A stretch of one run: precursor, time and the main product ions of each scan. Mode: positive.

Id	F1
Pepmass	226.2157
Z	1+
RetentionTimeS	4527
idx	mz	int
1	86.081	31
2	122.161	3
3	124.094	3
4	136.081	2
5	138.126	3
6	141.180	28
7	150.160	26
8	154.203	3
9	166.113	30
10	167.149	100
11	168.047	3
12	169.101	4
13	184.101	14
14	193.187	2
15	198.224	2
16	208.194	37
17	209.150	12

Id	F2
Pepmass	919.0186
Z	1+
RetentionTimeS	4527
idx	mz	int
1	111.117	19
2	146.913	14
3	184.072	100
4	186.167	16
5	242.868	14
6	260.284	13
7	274.106	12
8	356.386	21
9	364.222	13
10	447.858	13
11	465.122	13
12	476.340	15
13	542.056	13
14	647.424	18
15	872.938	16
16	883.673	15
17	893.227	15

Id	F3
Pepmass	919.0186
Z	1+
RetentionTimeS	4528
idx	mz	int
1	389.293	4
2	562.950	5
3	594.975	6
4	596.746	4
5	604.772	4
6	667.394	5
7	815.075	4
8	822.248	5
9	828.952	7
10	833.872	4
11	842.664	5
12	844.721	5
13	849.008	4
14	857.202	4
15	858.996	8
16	860.165	9
17	861.019	8
18	863.914	4
19	872.970	6
20	877.061	9
21	883.191	9
22	883.982	15
23	885.489	4
24	887.123	8
25	889.521	5
26	900.932	59
27	902.087	100
28	902.802	10

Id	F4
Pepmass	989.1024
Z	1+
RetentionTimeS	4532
idx	mz	int
1	197.217	3
2	603.621	3
3	633.624	2
4	687.812	3
5	689.581	4
6	715.676	2
7	728.907	2
8	926.347	3
9	928.939	6
10	929.771	4
11	930.954	2
12	933.822	2
13	936.104	2
14	954.039	4
15	959.092	2
16	970.109	5
17	971.266	50
18	972.154	100

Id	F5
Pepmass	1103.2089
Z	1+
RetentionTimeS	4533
idx	mz	int
1	268.332	10
2	386.385	19
3	498.433	29
4	501.655	10
5	599.693	9
6	638.640	10
7	665.508	9
8	716.944	8
9	742.719	8
10	767.145	8
11	794.140	8
12	834.014	12
13	856.129	9
14	879.776	9
15	930.293	11
16	954.782	12
17	965.315	10
18	1004.217	7
19	1020.281	15
20	1043.284	7
21	1045.207	13
22	1048.249	14
23	1049.119	11
24	1056.482	8
25	1060.098	14
26	1076.015	9
27	1085.290	100
28	1086.297	19

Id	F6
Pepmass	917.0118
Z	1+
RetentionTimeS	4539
idx	mz	int
1	311.358	3
2	324.362	2
3	356.431	3
4	857.007	6
5	873.295	3
6	881.347	3
7	882.220	3
8	898.981	38
9	900.083	100
10	901.250	2

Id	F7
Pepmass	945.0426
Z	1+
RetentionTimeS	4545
idx	mz	int
1	909.055	2
2	926.214	3
3	927.210	23
4	928.173	100

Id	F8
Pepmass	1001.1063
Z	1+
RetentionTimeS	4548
idx	mz	int
1	225.238	5
2	622.577	6
3	626.878	4
4	654.427	4
5	677.198	7
6	691.919	4
7	746.957	4
8	760.626	4
9	815.263	7
10	869.990	4
11	903.848	4
12	917.041	6
13	925.037	9
14	940.883	5
15	941.900	5
16	942.941	7
17	955.374	10
18	956.971	9
19	965.131	15
20	966.299	8
21	967.391	6
22	969.043	15
23	972.247	6
24	977.549	4
25	983.225	100
26	984.243	85
27	984.893	5
28	991.986	5

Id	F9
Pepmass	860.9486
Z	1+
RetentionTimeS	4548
idx	mz	int
1	184.073	3
2	272.294	3
3	282.314	13
4	296.330	31
5	298.309	4
6	300.325	100
7	324.361	3
8	328.356	8
9	338.377	9
10	352.392	19
11	356.387	58
12	842.937	14
13	860.949	83

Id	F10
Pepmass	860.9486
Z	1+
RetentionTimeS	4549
idx	mz	int
1	300.327	56
2	301.319	7
3	843.111	100
4	844.004	58

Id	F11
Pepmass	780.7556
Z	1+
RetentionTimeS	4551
idx	mz	int
1	95.085	8
2	106.027	6
3	124.072	6
4	146.980	12
5	184.072	100
6	241.812	7
7	389.303	23
8	435.790	7
9	575.498	7
10	597.476	7
11	726.441	7

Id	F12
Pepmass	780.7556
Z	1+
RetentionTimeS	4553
idx	mz	int
1	184.112	6
2	301.263	7
3	309.228	5
4	387.294	7
5	392.398	51
6	393.435	9
7	420.432	12
8	475.274	6
9	509.596	6
10	606.701	11
11	636.833	6
12	639.783	34
13	656.854	9
14	662.468	8
15	669.678	6
16	693.016	7
17	720.571	13
18	721.575	29
19	722.615	9
20	726.082	5
21	736.547	7
22	744.973	16
23	745.799	18
24	762.222	19
25	762.944	100
26	763.760	51
27	764.509	6
28	771.596	5

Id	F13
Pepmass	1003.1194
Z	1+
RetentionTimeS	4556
idx	mz	int
1	171.917	40
2	178.128	43
3	184.072	100
4	191.206	56
5	223.270	39
6	298.953	45
7	458.147	36
8	493.764	41
9	552.887	37
10	634.301	41
11	721.125	44
12	854.148	49
13	881.385	38
14	899.390	42
15	914.556	40
16	985.004	69

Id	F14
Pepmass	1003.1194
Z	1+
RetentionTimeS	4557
idx	mz	int
1	328.376	1
2	352.380	1
3	371.441	1
4	456.336	1
5	520.577	1
6	536.614	1
7	567.042	1
8	648.964	1
9	711.845	2
10	736.137	1
11	742.932	1
12	757.128	1
13	769.823	1
14	845.210	2
15	873.958	1
16	882.502	1
17	885.995	1
18	929.265	1
19	933.402	1
20	943.347	2
21	944.965	2
22	945.785	1
23	957.153	3
24	959.032	2
25	967.260	2
26	985.321	16
27	986.257	13
28	1003.106	100

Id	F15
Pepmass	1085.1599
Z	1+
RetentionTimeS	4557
idx	mz	int
1	96.950	47
2	97.101	57
3	106.893	100
4	111.116	78
5	140.049	52
6	164.158	72
7	222.782	59
8	227.139	48
9	234.208	52
10	284.963	61
11	315.727	54
12	396.153	53
13	411.228	49
14	429.187	55
15	450.204	56
16	475.190	54
17	499.353	55
18	527.106	51
19	609.274	59
20	624.141	65
21	647.039	67
22	780.173	57
23	791.933	52
24	917.579	56
25	987.901	55

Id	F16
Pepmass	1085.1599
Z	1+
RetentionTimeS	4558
idx	mz	int
1	814.068	3
2	832.815	4
3	856.942	3
4	1011.297	5
5	1025.237	6
6	1027.951	2
7	1029.386	2
8	1032.307	13
9	1049.186	12
10	1050.335	100
11	1055.534	3
12	1066.713	4
13	1067.409	44
14	1068.316	55

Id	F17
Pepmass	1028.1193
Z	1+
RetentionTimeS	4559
idx	mz	int
1	253.086	5
2	393.374	5
3	632.048	5
4	653.543	4
5	707.912	4
6	729.812	4
7	760.737	5
8	775.889	4
9	781.907	4
10	793.045	4
11	855.894	6
12	871.062	5
13	873.162	4
14	897.989	5
15	912.117	4
16	922.836	4
17	932.050	5
18	945.039	4
19	957.146	9
20	968.930	18
21	970.196	7
22	993.212	6
23	994.168	10
24	999.088	4
25	1011.108	66
26	1012.214	100
27	1013.130	10
28	1020.644	5

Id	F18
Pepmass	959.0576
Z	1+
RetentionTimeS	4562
idx	mz	int
1	646.862	25
2	647.869	16
3	940.214	5
4	941.224	62
5	942.218	100

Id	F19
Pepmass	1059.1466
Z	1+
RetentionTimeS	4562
idx	mz	int
1	106.895	79
2	201.126	100
3	299.197	69
4	321.085	65
5	445.037	51
6	551.116	61
7	600.725	59
8	706.135	64
9	772.590	55
10	779.879	65
11	1040.234	56

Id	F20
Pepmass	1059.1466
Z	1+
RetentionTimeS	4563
idx	mz	int
1	1006.368	3
2	1041.281	9
3	1042.281	100

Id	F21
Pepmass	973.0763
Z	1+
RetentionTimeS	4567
idx	mz	int
1	687.937	3
2	897.259	2
3	913.003	4
4	914.016	2
5	914.947	2
6	920.186	2
7	927.457	3
8	937.469	5
9	938.320	6
10	944.200	2
11	954.617	5
12	955.377	44
13	956.243	100

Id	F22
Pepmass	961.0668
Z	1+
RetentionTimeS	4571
idx	mz	int
1	647.752	16
2	901.139	7
3	901.855	7
4	925.218	7
5	925.925	19
6	942.285	50
7	943.370	62
8	944.142	100

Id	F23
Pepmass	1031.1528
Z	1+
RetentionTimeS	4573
idx	mz	int
1	321.369	4
2	323.081	5
3	492.677	4
4	536.934	3
5	548.703	4
6	601.765	5
7	647.853	5
8	650.940	4
9	693.819	4
10	713.543	4
11	737.909	4
12	866.245	4
13	888.843	5
14	900.953	6
15	907.441	6
16	910.878	5
17	934.024	10
18	941.926	6
19	955.267	4
20	970.178	4
21	971.290	19
22	974.807	4
23	999.274	6
24	1001.019	9
25	1013.172	76
26	1014.244	100
27	1014.989	7
28	1016.267	4

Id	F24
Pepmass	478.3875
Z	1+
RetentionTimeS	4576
idx	mz	int
1	193.168	3
2	196.088	3
3	212.190	3
4	226.166	3
5	283.286	3
6	307.297	3
7	323.395	3
8	324.978	3
9	336.353	3
10	379.277	3
11	382.465	4
12	391.374	3
13	401.341	11
14	402.317	5
15	403.374	5
16	415.410	3
17	417.175	3
18	418.231	20
19	419.228	3
20	420.297	14
21	421.311	6
22	433.275	6
23	433.892	4
24	436.778	5
25	442.535	10
26	459.555	9
27	460.483	100
28	461.410	43

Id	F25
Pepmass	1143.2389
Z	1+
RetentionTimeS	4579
idx	mz	int
1	369.174	7
2	515.475	7
3	535.869	9
4	664.977	7
5	736.732	8
6	769.463	7
7	771.922	7
8	830.308	7
9	891.069	7
10	891.752	7
11	898.252	7
12	927.156	12
13	1000.046	6
14	1046.482	7
15	1048.884	8
16	1051.251	11
17	1055.974	7
18	1067.664	8
19	1068.409	8
20	1083.463	10
21	1085.340	15
22	1099.345	8
23	1107.580	18
24	1108.593	13
25	1115.606	12
26	1125.353	100
27	1126.381	8
28	1134.723	11

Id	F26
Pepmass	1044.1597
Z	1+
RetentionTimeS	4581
idx	mz	int
1	441.450	6
2	569.868	12
3	736.741	9
4	769.952	6
5	774.948	6
6	784.898	6
7	802.053	7
8	817.159	6
9	826.069	6
10	840.993	7
11	886.140	6
12	889.036	7
13	890.715	15
14	931.046	6
15	940.081	6
16	942.994	6
17	973.903	14
18	984.665	10
19	985.784	10
20	987.115	17
21	999.177	6
22	1009.972	9
23	1013.005	15
24	1014.894	6
25	1027.346	100
26	1028.352	45
27	1029.376	10
28	1036.231	11

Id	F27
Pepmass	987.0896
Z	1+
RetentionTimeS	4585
idx	mz	int
1	659.844	3
2	968.459	5
3	969.285	25
4	970.179	100

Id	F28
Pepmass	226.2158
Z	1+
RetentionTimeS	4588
idx	mz	int
1	86.098	30
2	100.067	23
3	122.150	5
4	123.166	7
5	136.149	2
6	140.121	3
7	141.089	25
8	142.187	4
9	150.186	21
10	152.183	3
11	154.158	3
12	155.197	7
13	166.111	35
14	167.150	100
15	180.159	3
16	184.152	7
17	193.133	2
18	208.120	35
19	209.144	20

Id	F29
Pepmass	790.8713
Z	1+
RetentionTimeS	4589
idx	mz	int
1	121.028	2
2	184.073	44
3	185.076	7
4	186.077	3
5	282.315	3
6	300.325	100
7	328.357	2
8	338.377	20
9	534.596	3
10	790.873	32

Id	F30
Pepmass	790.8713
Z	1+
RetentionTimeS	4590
idx	mz	int
1	300.364	100
2	605.646	12
3	649.653	2
4	703.004	3
5	772.895	6
6	773.870	5

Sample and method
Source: Homo sapiens
Acquired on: LTQ Orbitrap Velos
Study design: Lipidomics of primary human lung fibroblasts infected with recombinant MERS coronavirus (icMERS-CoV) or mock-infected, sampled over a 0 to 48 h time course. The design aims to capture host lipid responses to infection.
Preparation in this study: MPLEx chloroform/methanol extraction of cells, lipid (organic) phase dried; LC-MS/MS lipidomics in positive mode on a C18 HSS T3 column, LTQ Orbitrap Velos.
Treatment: mock infection (control)
Method: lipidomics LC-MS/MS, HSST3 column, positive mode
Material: primary lung fibroblasts
Time: 12 h
Project: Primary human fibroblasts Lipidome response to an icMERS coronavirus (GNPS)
